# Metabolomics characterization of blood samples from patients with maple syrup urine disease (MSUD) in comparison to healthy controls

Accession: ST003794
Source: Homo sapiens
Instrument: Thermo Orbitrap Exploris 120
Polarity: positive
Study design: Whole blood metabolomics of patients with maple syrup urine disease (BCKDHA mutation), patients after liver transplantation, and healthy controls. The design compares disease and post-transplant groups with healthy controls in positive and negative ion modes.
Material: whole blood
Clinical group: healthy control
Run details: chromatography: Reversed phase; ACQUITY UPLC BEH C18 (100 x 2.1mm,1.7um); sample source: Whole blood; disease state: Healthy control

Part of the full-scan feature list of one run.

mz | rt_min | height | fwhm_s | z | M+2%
86.953 | 2.44 | 2.2e5 | 15 | - | -
619.440 | 2.44 | 2.1e5 | 3 | - | -
326.305 | 2.44 | 1.9e5 | 3 | - | -
84.510 | 2.44 | 1.5e5 | 9 | - | -
635.413 | 2.44 | 1.5e5 | 2 | - | -
772.549 | 2.44 | 1.4e5 | 15 | - | -
813.621 | 2.44 | 1.4e5 | 25 | - | -
352.291 | 2.44 | 1.4e5 | 17 | - | -
824.558 | 2.44 | 1.4e5 | 9 | 1 | -
591.387 | 2.44 | 1.3e5 | 4 | - | -
742.576 | 2.44 | 1.3e5 | 15 | - | -
622.408 | 2.44 | 1.2e5 | 11 | - | -
614.484 | 2.45 | 1.5e6 | 5 | 1 | 8
784.586 | 2.45 | 1.5e6 | 53 | 1 | -
804.552 | 2.45 | 1.5e6 | 5 | 1 | -
808.584 | 2.45 | 1.4e6 | 9 | 1 | -
725.558 | 2.45 | 6.5e5 | 7 | 1 | 10
636.424 | 2.45 | 4.9e5 | 7 | - | -
586.309 | 2.45 | 4.2e5 | 19 | - | -
531.387 | 2.45 | 4.1e5 | 4 | - | -
480.309 | 2.45 | 3.2e5 | 19 | - | -
409.201 | 2.45 | 3.1e5 | 4 | - | -
833.587 | 2.45 | 3.0e5 | 5 | - | -
740.523 | 2.45 | 2.7e5 | 19 | 1 | -
766.539 | 2.45 | 2.1e5 | 13 | 1 | -
528.438 | 2.45 | 1.9e5 | 5 | - | -
557.173 | 2.45 | 1.8e5 | 4 | - | -
616.177 | 2.45 | 1.7e5 | 5 | 1 | -
572.464 | 2.45 | 1.7e5 | 5 | - | -
798.541 | 2.45 | 1.6e5 | 12 | - | -
86.729 | 2.45 | 1.6e5 | 5 | - | -
503.335 | 2.45 | 1.6e5 | 4 | - | -
735.574 | 2.45 | 1.5e5 | 14 | - | -
744.555 | 2.45 | 1.5e5 | 14 | - | -
794.531 | 2.45 | 1.5e5 | 3 | 1 | -
774.565 | 2.45 | 1.4e5 | 21 | - | -
688.416 | 2.45 | 1.3e5 | 2 | - | -
840.623 | 2.45 | 1.2e5 | 3 | 1 | -
658.406 | 2.45 | 5.2e5 | 4 | 1 | -
729.591 | 2.45 | 2.8e5 | 26 | - | -
768.555 | 2.45 | 2.3e5 | 8 | 1 | -
697.526 | 2.45 | 2.3e5 | 6 | 1 | -
502.327 | 2.45 | 2.2e5 | 4 | - | -
554.463 | 2.45 | 1.8e5 | 5 | - | -
654.369 | 2.45 | 1.5e5 | 3 | - | -
644.391 | 2.45 | 1.3e5 | 4 | - | -
269.226 | 2.45 | 1.2e5 | 3 | - | -
796.547 | 2.45 | 1.1e5 | 5 | - | -
535.398 | 2.45 | 1.1e5 | 8 | - | -
790.571 | 2.45 | 1.1e5 | 4 | - | -
755.540 | 2.45 | 1.1e5 | 6 | - | -
286.229 | 2.46 | 1.4e5 | 3 | - | -
778.537 | 2.46 | 1.4e5 | 5 | 1 | -
527.435 | 2.46 | 1.1e6 | 5 | - | -
487.361 | 2.46 | 9.3e5 | 5 | 1 | 5
571.461 | 2.46 | 6.9e5 | 5 | - | -
832.584 | 2.46 | 6.2e5 | 6 | - | -
723.542 | 2.46 | 3.1e5 | 6 | 1 | -
830.569 | 2.46 | 2.9e5 | 7 | 1 | -
400.312 | 2.46 | 2.5e5 | 5 | - | -
616.359 | 2.46 | 1.6e5 | 3 | - | -
792.590 | 2.46 | 1.3e5 | 6 | 1 | -
818.639 | 2.46 | 1.2e5 | 4 | - | -
598.489 | 2.46 | 1.1e5 | 5 | - | -
532.391 | 2.46 | 1.1e5 | 5 | - | -
481.312 | 2.46 | 1.1e5 | 15 | - | -
788.557 | 2.46 | 1.1e5 | 6 | - | -
195.123 | 2.47 | 4.2e5 | 25 | - | -
171.149 | 2.47 | 2.2e5 | 99 | - | -
637.427 | 2.47 | 1.8e5 | 8 | - | -
356.285 | 2.47 | 1.7e5 | 6 | - | -
682.401 | 2.47 | 1.2e5 | 3 | - | -
711.541 | 2.47 | 1.1e5 | 5 | - | -
559.397 | 2.47 | 1.0e5 | 5 | - | -
532.338 | 2.47 | 2.5e5 | 7 | 1 | -
239.149 | 2.47 | 1.1e5 | 8 | - | -
399.308 | 2.47 | 1.1e6 | 5 | - | -
466.410 | 2.47 | 1.1e6 | 6 | 1 | 4
377.326 | 2.47 | 8.9e5 | 5 | 1 | -
510.437 | 2.47 | 5.9e5 | 5 | 1 | -
151.096 | 2.47 | 3.3e5 | 5 | - | -
421.352 | 2.47 | 2.0e5 | 5 | 1 | -
770.607 | 2.47 | 1.2e5 | 21 | - | -
718.539 | 2.47 | 1.1e5 | 14 | - | -
422.384 | 2.48 | 1.4e6 | 6 | 1 | -
355.282 | 2.48 | 8.4e5 | 5 | - | -
459.308 | 2.48 | 1.4e5 | 5 | - | -
464.314 | 2.48 | 1.1e5 | 13 | - | -
378.358 | 2.48 | 1.0e6 | 7 | 1 | -
333.300 | 2.48 | 5.8e5 | 5 | 1 | -
297.290 | 2.48 | 1.8e5 | 5 | - | -
672.422 | 2.50 | 7.4e5 | 6 | 1 | 9
282.279 | 2.50 | 2.9e5 | 4 | 1 | -
812.615 | 2.50 | 2.6e5 | 31 | - | -
454.293 | 2.50 | 2.2e5 | 22 | - | -
688.396 | 2.50 | 1.1e5 | 6 | - | -
510.356 | 2.50 | 5.9e5 | 19 | 1 | -
115.123 | 2.50 | 2.5e5 | 92 | - | -
491.311 | 2.50 | 1.3e5 | 5 | - | -
690.563 | 2.50 | 1.3e5 | 29 | - | -
